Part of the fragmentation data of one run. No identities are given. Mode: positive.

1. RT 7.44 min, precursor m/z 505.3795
	359.1088: I = 5
	377.1971: I = 8
	379.1999: I = 6
	431.2376: I = 4
	443.1636: I = 4
	445.2284: I = 4
	447.2469: I = 12
	460.2808: I = 7
	468.2368: I = 4
	486.2366: I = 10
	487.2014: I = 14
	488.2184: I = 20
	489.1946: I = 100
	490.2194: I = 7

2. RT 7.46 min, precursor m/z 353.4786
	155.0218: I = 12
	161.1047: I = 24
	189.0341: I = 11
	195.0384: I = 49
	225.0571: I = 75
	259.2339: I = 18
	277.1295: I = 14
	294.1680: I = 17
	317.1345: I = 13
	333.1448: I = 29
	334.2710: I = 41
	335.2074: I = 100
	336.2272: I = 29
	342.2074: I = 25

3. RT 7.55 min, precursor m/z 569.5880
	353.1711: I = 13
	509.2776: I = 100
	510.2402: I = 24
	511.2550: I = 6

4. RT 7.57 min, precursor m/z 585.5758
	355.1469: I = 4
	369.1093: I = 20
	386.1578: I = 5
	401.1188: I = 3
	445.2092: I = 3
	470.1162: I = 4
	520.1156: I = 4
	525.2638: I = 100
	526.2206: I = 39
	527.2917: I = 11
	554.0846: I = 5
	565.9453: I = 4
	568.3271: I = 7
	569.3986: I = 4

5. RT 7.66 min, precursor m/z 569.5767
	353.1911: I = 15
	354.2301: I = 4
	355.1875: I = 3
	509.2730: I = 100
	510.2686: I = 31
	511.2649: I = 7

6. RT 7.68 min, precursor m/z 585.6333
	203.0408: I = 56
	361.2235: I = 24
	407.2286: I = 24
	470.1367: I = 21
	471.1957: I = 30
	472.1344: I = 24
	525.2228: I = 100
	527.2289: I = 21
	554.3990: I = 52
	554.9703: I = 26
	566.2438: I = 64
	567.1488: I = 47
	568.1586: I = 73
	569.3209: I = 25

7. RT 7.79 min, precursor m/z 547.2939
	376.1454: I = 27
	389.1784: I = 29
	485.1800: I = 39
	486.1287: I = 25
	488.2253: I = 31
	500.1619: I = 26
	510.1699: I = 32
	511.2175: I = 27
	512.2000: I = 34
	527.2255: I = 35
	528.1644: I = 31
	529.2098: I = 100
	530.1633: I = 64
	531.1879: I = 45

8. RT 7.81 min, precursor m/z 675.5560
	585.3140: I = 24
	586.2996: I = 8
	603.3309: I = 9
	613.3040: I = 15
	629.3507: I = 19
	630.3362: I = 7
	631.3084: I = 100
	632.3008: I = 36
	633.3076: I = 8
	639.2469: I = 8
	647.3927: I = 12
	657.3054: I = 86
	658.2924: I = 27
	659.3070: I = 8

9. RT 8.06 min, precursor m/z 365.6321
	211.0190: I = 30
	223.1036: I = 17
	272.0217: I = 20
	273.0842: I = 13
	277.0845: I = 13
	289.2620: I = 16
	305.1156: I = 17
	308.2440: I = 20
	309.2718: I = 32
	329.1765: I = 14
	335.2100: I = 14
	346.1487: I = 23
	347.1100: I = 100
	348.0977: I = 47

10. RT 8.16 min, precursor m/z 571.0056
	509.2619: I = 4
	511.0302: I = 28
	512.0315: I = 13
	523.9684: I = 3
	529.2411: I = 3
	531.2725: I = 19
	532.2416: I = 6
	533.2232: I = 5
	539.0081: I = 18
	540.0160: I = 5
	540.9655: I = 9
	555.9912: I = 100
	556.9631: I = 34
	557.9816: I = 7

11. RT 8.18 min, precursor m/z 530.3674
	228.0113: I = 11
	241.9989: I = 25
	244.0320: I = 17
	276.0180: I = 12
	276.9533: I = 30
	292.0725: I = 93
	293.0276: I = 23
	321.0482: I = 31
	466.2449: I = 95
	467.1197: I = 15
	495.1775: I = 17
	511.3013: I = 10
	512.1989: I = 100
	513.2205: I = 45

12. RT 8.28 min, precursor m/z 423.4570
	195.1306: I = 79
	251.0977: I = 97
	295.1913: I = 78
	307.0895: I = 27
	335.2711: I = 62
	337.2108: I = 41
	351.1266: I = 100
	369.0792: I = 93
	370.1016: I = 34
	382.2911: I = 23
	405.0137: I = 28
	405.3410: I = 46
	406.0405: I = 46
	407.2271: I = 88

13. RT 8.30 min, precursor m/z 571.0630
	509.2971: I = 19
	510.2472: I = 9
	510.9776: I = 24
	512.0899: I = 8
	513.0768: I = 7
	531.1929: I = 29
	533.1890: I = 16
	539.0007: I = 19
	541.0353: I = 7
	551.2540: I = 9
	553.2816: I = 8
	554.9807: I = 11
	555.9608: I = 100
	556.9855: I = 36

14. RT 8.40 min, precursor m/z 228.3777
	151.0217: I = 96
	160.0506: I = 41
	170.9900: I = 35
	183.1156: I = 40
	191.0531: I = 100
	193.1017: I = 88

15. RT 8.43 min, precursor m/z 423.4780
	195.0851: I = 42
	251.0485: I = 60
	261.1337: I = 17
	265.1628: I = 18
	295.1256: I = 23
	324.3638: I = 33
	351.0910: I = 18
	385.3536: I = 16
	387.2133: I = 20
	403.2870: I = 32
	404.1551: I = 35
	405.1470: I = 100
	406.2418: I = 62
	407.1857: I = 22

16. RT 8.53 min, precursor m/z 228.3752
	135.1150: I = 12
	154.1471: I = 20
	169.0217: I = 22
	170.9906: I = 15
	172.2084: I = 8
	184.9905: I = 12
	191.1087: I = 13
	193.1426: I = 31
	198.2094: I = 13
	208.1310: I = 26
	209.0503: I = 100

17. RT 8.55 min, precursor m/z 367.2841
	182.0296: I = 4
	195.0859: I = 17
	225.0807: I = 20
	227.9880: I = 19
	244.0183: I = 4
	293.1222: I = 3
	294.9468: I = 5
	319.1337: I = 3
	322.0901: I = 4
	335.1440: I = 9
	337.2069: I = 100
	338.2253: I = 13
	347.2292: I = 4
	349.1650: I = 6

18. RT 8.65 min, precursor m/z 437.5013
	199.0738: I = 4
	259.0041: I = 3
	303.0798: I = 100
	304.0886: I = 15
	342.2718: I = 3
	370.2093: I = 3
	377.0961: I = 8
	402.0531: I = 3
	403.2515: I = 3
	407.1472: I = 11
	417.2590: I = 5
	418.2244: I = 4
	419.0847: I = 4
	421.3426: I = 3

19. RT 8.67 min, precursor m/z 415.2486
	117.0880: I = 3
	119.0952: I = 100
	120.1092: I = 7
	127.0596: I = 5
	133.0735: I = 16
	151.0455: I = 4
	243.0372: I = 2
	247.0381: I = 6
	259.0623: I = 6
	277.0429: I = 10
	279.0861: I = 7
	295.0716: I = 27
	395.2005: I = 2
	397.1212: I = 18

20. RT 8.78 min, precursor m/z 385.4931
	201.1056: I = 9
	241.0485: I = 8
	253.1414: I = 10
	255.1702: I = 18
	259.1715: I = 8
	265.1776: I = 7
	271.1889: I = 8
	273.0830: I = 10
	309.1718: I = 7
	327.1970: I = 7
	349.2480: I = 23
	355.2012: I = 9
	367.2100: I = 100
	368.2070: I = 26

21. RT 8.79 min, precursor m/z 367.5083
	171.0427: I = 15
	211.1438: I = 18
	223.1023: I = 22
	235.1086: I = 30
	239.1164: I = 22
	241.1267: I = 41
	249.1069: I = 18
	253.1074: I = 30
	293.1403: I = 19
	294.1300: I = 16
	309.1907: I = 36
	310.1361: I = 18
	331.2587: I = 24
	349.2099: I = 100

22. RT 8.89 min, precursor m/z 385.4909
	223.1328: I = 7
	239.1671: I = 6
	241.1720: I = 12
	253.1052: I = 8
	255.1862: I = 13
	257.0928: I = 5
	271.1598: I = 7
	273.0919: I = 7
	309.1740: I = 6
	349.2279: I = 18
	350.2311: I = 7
	355.2097: I = 10
	367.2333: I = 100
	368.2329: I = 12

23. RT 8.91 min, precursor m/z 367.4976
	185.0873: I = 21
	200.0382: I = 23
	223.1017: I = 34
	225.1495: I = 25
	241.1774: I = 26
	253.1167: I = 26
	255.0979: I = 26
	265.1279: I = 21
	275.0995: I = 54
	277.2189: I = 24
	309.1238: I = 27
	337.1943: I = 35
	349.2272: I = 100
	350.2879: I = 32

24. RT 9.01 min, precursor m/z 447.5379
	247.1605: I = 24
	248.0966: I = 4
	346.0291: I = 3
	402.1776: I = 3
	411.2117: I = 8
	412.2284: I = 4
	415.1792: I = 3
	428.2878: I = 16
	429.2953: I = 100
	430.2769: I = 28

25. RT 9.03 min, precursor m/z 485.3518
	213.1207: I = 22
	245.1738: I = 11
	284.2259: I = 25
	296.1660: I = 11
	423.2949: I = 100
	424.2414: I = 32
	425.2689: I = 52
	443.2713: I = 64
	444.3244: I = 19
	465.2096: I = 19
	466.3094: I = 67
	467.2819: I = 93
	468.2382: I = 42
	469.1073: I = 19

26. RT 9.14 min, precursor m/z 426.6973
	147.0912: I = 3
	161.0417: I = 3
	173.0897: I = 92
	174.0728: I = 33
	175.0974: I = 5
	243.1764: I = 13
	244.1618: I = 13
	245.1603: I = 100
	246.1623: I = 9
	297.2321: I = 20
	298.3242: I = 5
	354.7661: I = 2
	355.1965: I = 3
	407.2263: I = 7

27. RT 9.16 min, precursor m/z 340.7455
	152.1780: I = 5
	155.1370: I = 7
	184.1556: I = 8
	185.1467: I = 5
	186.1719: I = 68
	187.1734: I = 12
	200.1860: I = 100
	201.1773: I = 15
	202.9935: I = 9
	245.0842: I = 6
	312.1780: I = 5
	321.2158: I = 17
	322.2280: I = 9
	323.1068: I = 12

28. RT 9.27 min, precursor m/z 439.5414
	147.1397: I = 4
	161.0888: I = 100
	162.0712: I = 10
	245.0226: I = 3
	249.1212: I = 2
	261.1247: I = 4
	279.1729: I = 18
	280.1188: I = 8
	289.1784: I = 2
	393.2498: I = 3
	395.2681: I = 4
	403.0220: I = 4
	409.1469: I = 3
	423.3312: I = 4

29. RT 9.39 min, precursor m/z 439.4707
	161.0885: I = 100
	162.0715: I = 11
	243.1602: I = 4
	261.1817: I = 4
	275.1431: I = 4
	279.2124: I = 20
	280.1396: I = 4
	355.1543: I = 8
	361.2650: I = 7
	379.1978: I = 6
	420.2734: I = 14
	421.2290: I = 20
	422.2359: I = 11
	423.2934: I = 9

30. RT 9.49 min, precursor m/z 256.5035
	150.1469: I = 26
	174.1471: I = 15
	181.0531: I = 20
	195.1148: I = 5
	199.0854: I = 35
	219.1749: I = 91
	220.2141: I = 27
	227.0219: I = 29
	235.8659: I = 9
	237.1407: I = 100
	238.0221: I = 15
	238.2819: I = 8
	238.7406: I = 17
	253.2098: I = 8

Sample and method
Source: Fungi
Acquired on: amaZon X
Study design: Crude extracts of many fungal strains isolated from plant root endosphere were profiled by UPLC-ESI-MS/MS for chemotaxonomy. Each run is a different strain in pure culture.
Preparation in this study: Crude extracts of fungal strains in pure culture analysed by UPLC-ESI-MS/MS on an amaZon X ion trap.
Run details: material: crude extract of pure fungal culture; setting: root endosphere isolate; method: UPLC-ESI-MS/MS, amaZon X
Data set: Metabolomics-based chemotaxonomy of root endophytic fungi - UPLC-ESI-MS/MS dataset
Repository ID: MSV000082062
